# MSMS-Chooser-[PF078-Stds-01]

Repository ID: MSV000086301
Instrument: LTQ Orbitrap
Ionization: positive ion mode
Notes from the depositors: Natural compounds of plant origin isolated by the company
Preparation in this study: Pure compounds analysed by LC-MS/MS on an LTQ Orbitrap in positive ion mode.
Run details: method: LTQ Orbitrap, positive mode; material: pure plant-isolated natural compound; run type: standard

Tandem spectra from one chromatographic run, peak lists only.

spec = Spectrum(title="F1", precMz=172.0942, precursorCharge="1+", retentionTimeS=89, mz=[71.9296,72.9378,89.9401,94.0323,107.9502,125.9611,130.9662,148.9769,150.0144,172.0940], ab=[81,64,160,217,139,109,291,672,76,1000])

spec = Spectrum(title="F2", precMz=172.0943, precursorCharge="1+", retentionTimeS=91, mz=[89.9402,94.0322,107.9504,122.0190,125.9611,128.9504,130.9666,148.9769,150.0143,172.0941], ab=[192,189,71,64,90,56,186,554,73,1000])

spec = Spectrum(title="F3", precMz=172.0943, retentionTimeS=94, mz=[84.9599,89.9400,94.0324,107.9507,125.9609,130.9662,146.9614,148.9769,150.0141,172.0940], ab=[64,188,211,144,68,263,57,604,104,1000])

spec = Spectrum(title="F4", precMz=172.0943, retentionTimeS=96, mz=[89.9401,94.0322,107.9505,125.9613,130.9663,148.9767,150.0140,172.0939], ab=[131,182,159,98,233,541,83,1000])

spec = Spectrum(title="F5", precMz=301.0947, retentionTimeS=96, mz=[61.0113,62.0191,71.9297,72.9377,151.9590,161.9431,179.9535,223.9434,241.9541,301.0940], ab=[64,791,82,56,57,88,159,1000,202,125])

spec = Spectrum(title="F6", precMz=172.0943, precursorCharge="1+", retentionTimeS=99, mz=[84.9601,89.9402,94.0323,107.9508,122.0188,125.9608,130.9661,148.9771,150.0145,172.0943], ab=[48,209,207,112,50,71,264,638,110,1000])

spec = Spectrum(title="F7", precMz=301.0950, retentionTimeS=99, mz=[61.0112,62.0191,71.9297,134.9193,151.9593,161.9434,179.9536,223.9435,241.9535,301.0954], ab=[91,808,85,58,70,89,133,1000,150,86])

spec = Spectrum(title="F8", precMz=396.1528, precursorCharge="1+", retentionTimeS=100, mz=[95.0342,98.9717,187.9959,198.0526,258.0432,270.0968,329.1240,364.2213,396.1524], ab=[71,59,63,196,66,419,62,71,1000])

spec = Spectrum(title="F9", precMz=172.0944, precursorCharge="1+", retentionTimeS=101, mz=[89.9400,94.0324,107.9504,125.9612,128.9503,130.9662,133.1711,148.9771,150.0143,172.0941], ab=[232,190,173,109,58,256,54,657,82,1000])

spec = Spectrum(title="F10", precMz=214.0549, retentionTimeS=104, mz=[79.0217,125.0309,145.0457,146.0600,154.0518,156.0286,163.0571,175.0482,177.0437,184.0535], ab=[113,85,108,125,1000,100,107,329,64,853])

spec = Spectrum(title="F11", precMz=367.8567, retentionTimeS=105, mz=[159.0677,173.0835,174.0912,224.0769,252.1018,275.0695,289.0855,307.0964], ab=[87,128,314,42,1000,66,179,121])

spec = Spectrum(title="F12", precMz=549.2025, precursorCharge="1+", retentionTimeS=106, mz=[271.0736,289.0857,307.0963,317.0807,335.0911], ab=[55,699,411,1000,258])

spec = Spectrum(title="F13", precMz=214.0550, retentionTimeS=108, mz=[79.0217,125.0313,141.0004,145.0455,146.0599,154.0518,158.0269,163.0572,175.0480,184.0535], ab=[113,83,148,118,116,1000,84,130,276,833])

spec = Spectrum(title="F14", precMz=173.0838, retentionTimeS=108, mz=[122.0190,130.0650,144.0807,150.0143,158.0601,159.0677,173.0835], ab=[58,209,29,101,636,125,1000])

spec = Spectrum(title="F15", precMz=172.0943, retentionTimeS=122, mz=[71.9300,89.9402,94.0322,107.9506,122.0193,125.9607,130.9662,148.9769,150.0137,172.0941], ab=[87,321,202,168,88,134,467,855,182,1000])

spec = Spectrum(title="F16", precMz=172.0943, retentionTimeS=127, mz=[84.9601,89.9400,94.0324,107.9508,122.0190,125.9606,130.9665,148.9771,150.0142,172.0942], ab=[74,313,207,117,86,129,363,812,154,1000])

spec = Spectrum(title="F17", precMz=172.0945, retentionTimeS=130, mz=[71.9300,89.9401,94.0324,107.9505,122.0192,125.9608,130.9663,148.9771,150.0143,172.0943], ab=[61,229,229,198,123,74,266,725,134,1000])

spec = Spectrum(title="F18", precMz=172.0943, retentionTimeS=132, mz=[84.9599,89.9401,94.0325,107.9505,122.0185,125.9612,130.9661,148.9769,150.0142,172.0942], ab=[81,235,168,142,105,130,229,811,135,1000])

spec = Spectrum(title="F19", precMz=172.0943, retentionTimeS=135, mz=[84.9600,89.9401,94.0323,107.9503,122.0195,125.9613,130.9663,148.9771,150.0138,172.0940], ab=[70,299,199,140,108,52,272,806,163,1000])

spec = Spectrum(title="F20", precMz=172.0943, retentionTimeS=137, mz=[71.9299,89.9402,94.0324,107.9506,122.0192,125.9607,130.9662,148.9772,150.0136,172.0943], ab=[61,258,167,145,112,78,303,604,160,1000])

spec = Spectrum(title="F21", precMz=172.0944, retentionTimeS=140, mz=[84.9601,89.9403,94.0322,107.9503,122.0189,125.9607,130.9663,148.9767,150.0135,172.0941], ab=[62,223,154,92,98,61,228,732,136,1000])

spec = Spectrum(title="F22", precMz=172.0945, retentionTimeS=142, mz=[89.9401,94.0321,107.9506,122.0189,125.9611,130.9662,148.9769,150.0144,163.0388,172.0943], ab=[258,205,187,50,147,282,836,181,69,1000])

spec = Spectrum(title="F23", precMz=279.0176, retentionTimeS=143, mz=[84.9600,90.9485,105.9935,149.0231,151.8875,174.0910,175.0946,233.1277,234.1321,279.0172], ab=[402,62,66,91,64,1000,335,300,149,122])

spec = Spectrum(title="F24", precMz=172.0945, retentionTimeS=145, mz=[71.9297,89.9400,94.0323,107.9501,122.0189,125.9610,130.9664,148.9768,150.0141,172.0941], ab=[73,171,147,183,93,100,232,632,90,1000])

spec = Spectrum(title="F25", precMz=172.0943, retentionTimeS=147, mz=[71.9296,89.9401,92.0042,94.0324,107.9505,122.0190,130.9663,148.9768,150.0140,172.0941], ab=[85,151,78,258,179,74,204,657,148,1000])

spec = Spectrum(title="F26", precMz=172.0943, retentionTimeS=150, mz=[89.9401,94.0323,99.0031,107.9505,122.0195,125.9607,130.9660,148.9769,150.0139,172.0941], ab=[182,119,39,123,87,79,244,605,191,1000])

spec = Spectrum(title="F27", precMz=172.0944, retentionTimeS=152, mz=[89.9403,94.0321,107.9506,122.0191,125.9608,130.9663,146.9615,148.9767,150.0142,172.0941], ab=[209,148,149,90,66,272,51,619,173,1000])

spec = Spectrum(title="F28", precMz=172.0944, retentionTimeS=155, mz=[71.9297,89.9400,94.0322,107.9505,122.0189,125.9608,130.9660,148.9771,150.0138,172.0942], ab=[59,212,216,180,103,140,251,692,152,1000])

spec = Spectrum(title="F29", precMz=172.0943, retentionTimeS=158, mz=[84.9600,89.9400,94.0323,107.9504,122.0191,125.9608,130.9660,148.9769,150.0140,172.0940], ab=[87,211,142,160,99,110,257,695,156,1000])

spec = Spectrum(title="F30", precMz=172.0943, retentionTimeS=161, mz=[84.9601,89.9401,94.0323,107.9506,122.0191,125.9609,130.9663,148.9767,150.0140,172.0941], ab=[59,216,272,132,148,158,211,610,151,1000])
